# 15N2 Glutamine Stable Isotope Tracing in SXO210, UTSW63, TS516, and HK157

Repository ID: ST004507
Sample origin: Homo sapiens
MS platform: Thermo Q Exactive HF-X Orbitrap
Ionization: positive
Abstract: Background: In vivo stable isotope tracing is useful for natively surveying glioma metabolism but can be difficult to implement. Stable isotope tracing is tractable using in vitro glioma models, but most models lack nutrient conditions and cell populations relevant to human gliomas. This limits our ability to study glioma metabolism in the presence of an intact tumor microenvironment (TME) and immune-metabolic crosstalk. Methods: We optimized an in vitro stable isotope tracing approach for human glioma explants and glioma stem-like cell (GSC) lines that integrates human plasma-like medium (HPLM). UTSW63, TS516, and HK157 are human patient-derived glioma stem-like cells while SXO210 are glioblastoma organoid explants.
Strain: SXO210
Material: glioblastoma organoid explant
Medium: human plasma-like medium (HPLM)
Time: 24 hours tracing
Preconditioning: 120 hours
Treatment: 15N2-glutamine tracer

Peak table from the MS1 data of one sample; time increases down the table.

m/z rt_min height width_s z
265.034 6.22 7.8e4 12 -
144.080 6.22 7.7e4 7 -
133.031 6.24 2.9e5 5 1
249.060 6.24 1.1e5 11 -
90.091 6.28 1.4e6 15 -
206.100 6.28 2.1e5 14 -
135.002 6.28 2.0e5 9 -
271.142 6.28 1.4e5 17 -
104.053 6.28 1.1e5 9 -
151.055 6.28 9.0e4 8 -
212.099 6.28 4.9e4 13 -
181.033 6.28 4.6e4 24 -
131.081 6.28 4.6e4 9 -
150.976 6.28 4.6e4 9 -
122.547 6.28 4.0e4 17 -
129.102 6.30 9.4e5 5 -
95.060 6.34 1.5e6 15 -
194.117 6.34 9.0e5 32 -
144.982 6.34 6.5e5 15 -
161.164 6.34 1.9e5 15 -
112.099 6.34 1.1e5 9 -
152.047 6.34 8.1e4 17 -
166.072 6.34 4.1e4 7 -
252.015 6.34 4.0e4 9 -
292.990 6.36 4.1e4 10 -
171.149 6.38 1.2e6 15 -
330.058 6.38 7.7e4 9 -
73.076 6.41 6.6e4 21 -
130.105 6.41 6.6e4 8 -
114.055 6.41 3.8e4 13 -
206.077 6.43 5.2e4 12 -
234.132 6.43 4.1e4 11 -
99.091 6.45 4.3e4 16 -
197.004 6.45 4.0e4 6 -
181.033 6.45 3.8e4 10 -
212.978 6.47 4.3e4 6 -
116.070 6.49 5.6e5 4 -
176.127 6.49 4.0e4 9 -
72.081 6.55 4.2e5 5 -
70.065 6.55 3.5e5 5 -
353.115 6.55 3.4e5 12 1
309.125 6.55 5.4e4 8 -
305.302 6.57 8.3e4 20 -
105.042 6.61 4.8e5 14 -
118.088 6.61 1.7e5 13 -
160.034 6.61 1.6e5 8 -
157.097 6.61 1.4e5 9 1
255.064 6.61 9.2e4 9 -
327.157 6.61 8.6e4 12 -
118.093 6.61 7.5e4 7 -
74.108 6.61 6.9e4 10 -
277.046 6.61 6.6e4 8 -
115.123 6.61 5.5e4 8 -
115.094 6.61 5.1e4 15 -
142.097 6.61 4.8e4 7 -
98.060 6.61 4.4e4 15 -
118.092 6.61 4.3e4 8 -
221.016 6.61 4.2e4 7 -
146.018 6.61 4.1e4 3 -
344.226 6.61 3.9e4 8 -
177.987 6.61 3.8e4 7 -
271.142 6.63 1.2e5 13 -
116.078 6.65 1.8e5 9 -
116.060 6.65 1.4e5 8 -
117.068 6.65 1.1e5 6 -
116.061 6.65 9.6e4 8 -
162.050 6.65 6.9e4 6 -
81.988 6.65 6.6e4 9 -
71.060 6.65 6.5e4 9 -
162.013 6.65 5.0e4 12 -
176.008 6.65 4.7e4 8 -
152.056 6.65 3.8e4 13 -
171.148 6.67 1.0e6 6 -
116.094 6.67 3.5e5 9 -
102.034 6.67 1.7e5 5 -
70.066 6.67 1.6e5 7 -
279.092 6.67 1.3e5 7 -
214.038 6.67 9.7e4 5 -
216.000 6.67 8.3e4 6 -
311.133 6.67 8.2e4 10 -
94.045 6.67 7.8e4 13 -
403.181 6.67 7.5e4 20 -
112.075 6.67 7.2e4 10 -
128.070 6.67 5.4e4 8 -
200.026 6.67 4.5e4 8 -
226.179 6.67 4.0e4 15 -
116.078 6.69 1.2e5 10 -
85.076 6.69 7.2e4 10 -
282.118 6.69 7.2e4 16 -
219.018 6.69 5.4e4 7 -
115.086 6.69 5.3e4 13 -
138.066 6.69 4.3e4 13 -
165.050 6.71 1.1e6 7 1
124.087 6.71 1.0e6 5 -
97.076 6.71 6.2e5 8 -
241.154 6.71 5.2e5 7 -
146.980 6.71 3.7e5 13 -
126.102 6.71 3.5e5 13 -
154.004 6.71 3.3e5 6 -
125.071 6.71 2.9e5 13 -
